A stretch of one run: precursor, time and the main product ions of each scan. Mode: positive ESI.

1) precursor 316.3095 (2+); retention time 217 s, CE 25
strong (>30%): 140.144 492.475
medium (5-30%): 97.483 266.893 279.764 316.309 493.477 518.493 600.020
weak (<5%): 81.730 101.478 205.277 248.881

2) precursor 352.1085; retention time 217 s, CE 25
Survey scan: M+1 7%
strong (>30%): 102.128
medium (5-30%): 95.432 97.483 108.651 114.513 228.221

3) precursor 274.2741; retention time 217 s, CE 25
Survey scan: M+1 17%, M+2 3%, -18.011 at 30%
strong (>30%): 274.274
weak (<5%): 256.264

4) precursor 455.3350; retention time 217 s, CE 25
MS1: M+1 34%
strong (>30%): 455.335
weak (<5%): 263.830 274.193 385.666 386.727 396.118

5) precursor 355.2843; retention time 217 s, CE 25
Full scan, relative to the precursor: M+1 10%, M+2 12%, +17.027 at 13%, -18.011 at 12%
strong (>30%): 84.187 90.619 97.480 118.715 127.342 201.765 226.394 308.899 355.283

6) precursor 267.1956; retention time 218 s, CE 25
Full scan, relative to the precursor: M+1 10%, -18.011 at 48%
strong (>30%): 81.070 95.086 109.102 267.195

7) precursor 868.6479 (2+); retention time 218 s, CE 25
strong (>30%): 87.045 115.076 117.091 175.133 233.175
medium (5-30%): 97.482 99.081 101.097 108.086 137.107 157.123 159.139 166.128 195.149 239.982 291.216 367.263 407.291 425.309 1057.470 1169.074 1721.497

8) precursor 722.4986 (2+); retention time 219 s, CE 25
strong (>30%): 227.201
medium (5-30%): 80.005 89.060 97.480 117.490 133.086 160.349 202.830 204.229 241.741 255.420 280.915 709.086 725.195 889.385 1434.089

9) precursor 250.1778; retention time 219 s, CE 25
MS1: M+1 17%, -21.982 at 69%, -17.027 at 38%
strong (>30%): 250.179
medium (5-30%): 95.117 127.920 241.988

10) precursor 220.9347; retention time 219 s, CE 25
strong (>30%): 90.977
medium (5-30%): 80.710 97.484 97.816 120.428 142.686 201.317 217.368

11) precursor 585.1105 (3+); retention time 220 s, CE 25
strong (>30%): 97.483 117.091 175.133 233.175
medium (5-30%): 120.049 135.208 158.888 353.356 387.145 487.691 674.863 794.473 1214.823

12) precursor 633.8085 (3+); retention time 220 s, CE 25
strong (>30%): 75.038 80.488 87.044 97.485 100.506 108.086 115.076 117.091 129.851 175.133 233.173 419.488 775.991 909.212 1187.054 1867.869
medium (5-30%): 103.336 360.672

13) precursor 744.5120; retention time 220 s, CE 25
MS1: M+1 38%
strong (>30%): 227.201
medium (5-30%): 89.060 133.086 228.204 342.704 440.910 506.111

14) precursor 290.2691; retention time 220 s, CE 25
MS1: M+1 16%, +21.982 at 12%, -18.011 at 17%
strong (>30%): 290.268
medium (5-30%): 90.977 122.081 242.248

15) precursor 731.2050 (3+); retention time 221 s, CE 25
strong (>30%): 87.045 87.432 87.812 97.482 117.091 146.641 175.134 179.100 230.052 337.107 344.878 883.391 1200.580

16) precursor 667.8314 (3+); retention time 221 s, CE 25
strong (>30%): 97.482 115.076 117.091 175.133 579.089
medium (5-30%): 86.778 90.289 129.591 136.856 409.726 534.311 919.197

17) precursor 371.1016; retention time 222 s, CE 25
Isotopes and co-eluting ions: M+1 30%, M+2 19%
strong (>30%): 91.058 285.009 355.071
medium (5-30%): 101.085 133.086

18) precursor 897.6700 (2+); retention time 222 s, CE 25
strong (>30%): 87.045 97.484 115.076 117.091 175.133 233.175
medium (5-30%): 99.081 108.086 140.558 316.946 394.947 544.755 645.613 842.836 946.403

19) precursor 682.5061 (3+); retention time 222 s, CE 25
strong (>30%): 88.226 96.185 97.483 99.081 115.076 117.091 150.344 156.826 165.848 175.133 191.175 233.174 251.381 260.930 273.630 334.408 410.963 620.808 631.451 1290.692 1304.712 1607.178

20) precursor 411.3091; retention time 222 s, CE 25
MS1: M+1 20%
strong (>30%): 411.308
medium (5-30%): 80.948 81.071 142.124 180.973 299.712 316.689 405.365

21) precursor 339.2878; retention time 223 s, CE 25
strong (>30%): 113.531 124.546 131.697 168.167 339.287

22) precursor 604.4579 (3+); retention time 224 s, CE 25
strong (>30%): 89.821 97.480 98.993 101.096 115.076 117.091 134.674 161.326 175.133 176.577 184.075 225.711 233.175 429.405 1301.799 1568.586

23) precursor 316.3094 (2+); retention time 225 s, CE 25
strong (>30%): 140.143 266.893 492.478
medium (5-30%): 76.836 97.481 185.911 192.843 279.764 294.378 301.830 316.309 435.681 493.476 518.490 522.075

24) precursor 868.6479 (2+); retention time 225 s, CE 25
strong (>30%): 87.045 97.484 115.076 117.091 175.133
medium (5-30%): 99.081 101.097 108.086 117.077 137.107 141.574 145.061 157.122 195.760 196.404 290.350 291.216 384.360 958.709 1201.641

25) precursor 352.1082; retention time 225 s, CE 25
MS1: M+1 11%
strong (>30%): 102.128
medium (5-30%): 76.646 93.359 97.480 103.568 180.499 203.612 221.992 289.447

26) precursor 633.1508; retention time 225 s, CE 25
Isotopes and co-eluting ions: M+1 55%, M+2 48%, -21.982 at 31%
strong (>30%): 633.150
weak (<5%): 287.006 316.047 526.852

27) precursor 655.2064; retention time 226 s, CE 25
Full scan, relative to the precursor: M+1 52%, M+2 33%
strong (>30%): 207.934 332.870 362.252 378.154 475.296

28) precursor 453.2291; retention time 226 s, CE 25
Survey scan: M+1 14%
strong (>30%): 102.128
weak (<5%): 95.086 220.796

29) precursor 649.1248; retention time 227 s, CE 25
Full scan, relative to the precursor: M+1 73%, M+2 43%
strong (>30%): 154.091 160.042 164.069 319.053

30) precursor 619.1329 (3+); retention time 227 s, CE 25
strong (>30%): 97.481
medium (5-30%): 109.042 117.091 239.579 257.059 259.737 313.562 437.107 541.156 554.644 1094.945 1099.884 1426.757 1586.585 1706.649

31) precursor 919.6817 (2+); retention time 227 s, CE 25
strong (>30%): 78.072 78.694 87.045 97.484 104.693 107.110 108.085 115.076 117.091 121.071 121.857 135.056 146.727 157.123 175.134 233.175 352.157 455.425 753.817 1439.546

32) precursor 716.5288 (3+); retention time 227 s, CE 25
strong (>30%): 87.045 97.484 115.076 117.091 1600.350
medium (5-30%): 92.626 98.795 100.174 172.553 175.133 243.147 425.127 535.699 550.274 940.204

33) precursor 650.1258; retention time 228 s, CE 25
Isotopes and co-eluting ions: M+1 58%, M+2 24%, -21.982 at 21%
strong (>30%): 97.483 125.735 307.922 530.277 579.047

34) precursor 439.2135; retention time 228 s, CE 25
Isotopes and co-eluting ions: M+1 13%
strong (>30%): 88.113 102.128
medium (5-30%): 81.343 84.465 87.247 97.481 106.723 118.668 167.299

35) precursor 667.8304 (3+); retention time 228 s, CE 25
strong (>30%): 75.918 78.240 87.113 97.480 97.486 99.081 117.091 155.029 175.134 190.102 233.175 461.759 680.804 990.130

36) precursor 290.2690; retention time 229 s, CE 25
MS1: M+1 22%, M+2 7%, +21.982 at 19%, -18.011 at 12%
strong (>30%): 290.268
medium (5-30%): 90.977 122.081 148.082 151.945 180.008 242.247
weak (<5%): 265.005

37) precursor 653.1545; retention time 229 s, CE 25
strong (>30%): 99.081 115.076 117.091 469.433 474.961 493.378

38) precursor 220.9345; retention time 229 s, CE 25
strong (>30%): 90.977
medium (5-30%): 97.485 217.170

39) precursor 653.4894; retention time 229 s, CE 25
strong (>30%): 117.091 446.445 579.091
medium (5-30%): 130.031 595.360

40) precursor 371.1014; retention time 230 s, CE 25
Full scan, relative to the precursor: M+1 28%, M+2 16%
strong (>30%): 91.058 203.116 282.869 285.010 355.070

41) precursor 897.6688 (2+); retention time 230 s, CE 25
strong (>30%): 87.045 99.081 108.086 115.076 117.091 175.133 233.174
medium (5-30%): 81.070 97.065 97.485 101.097 137.107 157.122 159.139 291.216 367.272 410.950 541.934 674.513 707.757 819.424 1513.294

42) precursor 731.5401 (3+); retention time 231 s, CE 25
strong (>30%): 115.075 117.092 174.708 175.134 207.613 430.121 579.036 762.268 819.538 851.181 1103.700 1211.290 2105.204

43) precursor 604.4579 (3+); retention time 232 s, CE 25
strong (>30%): 117.091 604.466
medium (5-30%): 97.401 97.480 99.081 109.103 113.937 115.075 128.423 137.106 175.133 233.175 302.979 425.314 758.964 773.559 1148.221

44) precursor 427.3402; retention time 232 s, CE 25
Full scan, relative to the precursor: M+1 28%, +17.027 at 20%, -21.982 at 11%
strong (>30%): 427.340
medium (5-30%): 381.265
weak (<5%): 90.977 161.029 225.237

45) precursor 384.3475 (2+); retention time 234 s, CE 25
strong (>30%): 97.483 215.625 274.077 316.871 338.343

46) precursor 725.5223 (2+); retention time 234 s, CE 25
strong (>30%): 89.061 97.481 133.086
medium (5-30%): 83.339 117.302 137.530 417.655 538.576 871.075

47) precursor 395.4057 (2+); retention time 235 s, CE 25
strong (>30%): 386.892 387.392 395.407
medium (5-30%): 97.483 334.198 662.745 708.898

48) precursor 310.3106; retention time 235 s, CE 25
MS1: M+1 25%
strong (>30%): 90.977 97.102 251.848 310.310
medium (5-30%): 164.986 201.821 225.016 303.168

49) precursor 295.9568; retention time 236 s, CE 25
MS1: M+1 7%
strong (>30%): 90.977
medium (5-30%): 89.771 94.242 97.484 98.636 126.105 126.115 155.710 163.500

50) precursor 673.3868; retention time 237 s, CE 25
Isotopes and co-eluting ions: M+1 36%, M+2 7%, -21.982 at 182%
strong (>30%): 514.352 595.408 673.386
medium (5-30%): 253.132 279.109 339.287 357.089 494.328 629.398
weak (<5%): 105.928 190.102 595.310

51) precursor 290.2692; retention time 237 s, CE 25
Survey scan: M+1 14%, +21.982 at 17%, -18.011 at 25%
strong (>30%): 290.269
medium (5-30%): 90.977 122.082 242.248
weak (<5%): 111.844

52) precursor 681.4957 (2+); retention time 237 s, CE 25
strong (>30%): 89.061 97.483 133.086 177.112
medium (5-30%): 87.045 89.066 96.748 112.303 117.091 220.211 410.316 459.108 1153.139 1287.241

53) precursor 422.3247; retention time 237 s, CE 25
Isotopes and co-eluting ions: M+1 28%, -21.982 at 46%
strong (>30%): 422.325
medium (5-30%): 106.080 116.071 216.166 241.104

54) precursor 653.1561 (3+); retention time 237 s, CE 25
strong (>30%): 97.479 97.485 105.929 115.076 117.091 160.043 161.047 162.039 176.071 217.064 218.066 219.059 230.059 233.175 296.493 335.108 336.109 337.104 378.732 474.359 476.365 1543.220

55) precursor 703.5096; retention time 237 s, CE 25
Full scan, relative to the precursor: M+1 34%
strong (>30%): 89.060 133.086
medium (5-30%): 152.067 167.824 188.791 207.077

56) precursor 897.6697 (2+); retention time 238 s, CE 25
strong (>30%): 87.045 115.076 117.091 175.133 233.175
medium (5-30%): 81.071 83.716 97.481 99.081 101.097 108.086 118.094 137.107 157.123 159.138 184.074 204.155 234.177 267.361 291.215 426.316 513.416

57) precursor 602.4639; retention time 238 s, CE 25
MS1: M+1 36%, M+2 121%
strong (>30%): 300.290 602.462
weak (<5%): 103.915 140.964

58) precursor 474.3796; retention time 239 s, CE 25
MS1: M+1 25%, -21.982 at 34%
strong (>30%): 119.086 146.990 187.987 360.147

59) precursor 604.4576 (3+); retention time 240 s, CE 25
strong (>30%): 97.483 108.086 108.334 115.076 117.091 175.133 184.074 233.174 282.896 373.331 604.462 646.085 1092.297 1168.185 1517.320 1537.315
medium (5-30%): 76.811

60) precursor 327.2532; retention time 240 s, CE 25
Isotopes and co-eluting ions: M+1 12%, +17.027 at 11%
strong (>30%): 81.071 83.086 89.060 95.086 127.112 271.226 327.252
medium (5-30%): 97.101 222.283

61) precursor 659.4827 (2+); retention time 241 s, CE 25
strong (>30%): 89.061 97.481 133.086 177.112
medium (5-30%): 84.979 87.045 94.113 97.486 105.828 131.759 245.358

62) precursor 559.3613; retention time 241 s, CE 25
strong (>30%): 256.264 257.267 559.361
weak (<5%): 162.868 302.014 329.776 366.103 451.724

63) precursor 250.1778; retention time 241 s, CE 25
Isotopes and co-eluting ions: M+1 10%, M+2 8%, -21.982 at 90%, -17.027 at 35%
strong (>30%): 250.178
medium (5-30%): 241.988

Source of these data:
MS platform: Thermo Q Exactive Orbitrap
Method: positive ion mode
Run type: pooled QC
Sample: material: Renal cancer cells (RCC4); chromatography: Reversed phase; ACQUITY UPLC CSH C18 (150 x 2.1mm,1.7um); sample source: Renal cancer cells (RCC4) Factor Value[Ion
Data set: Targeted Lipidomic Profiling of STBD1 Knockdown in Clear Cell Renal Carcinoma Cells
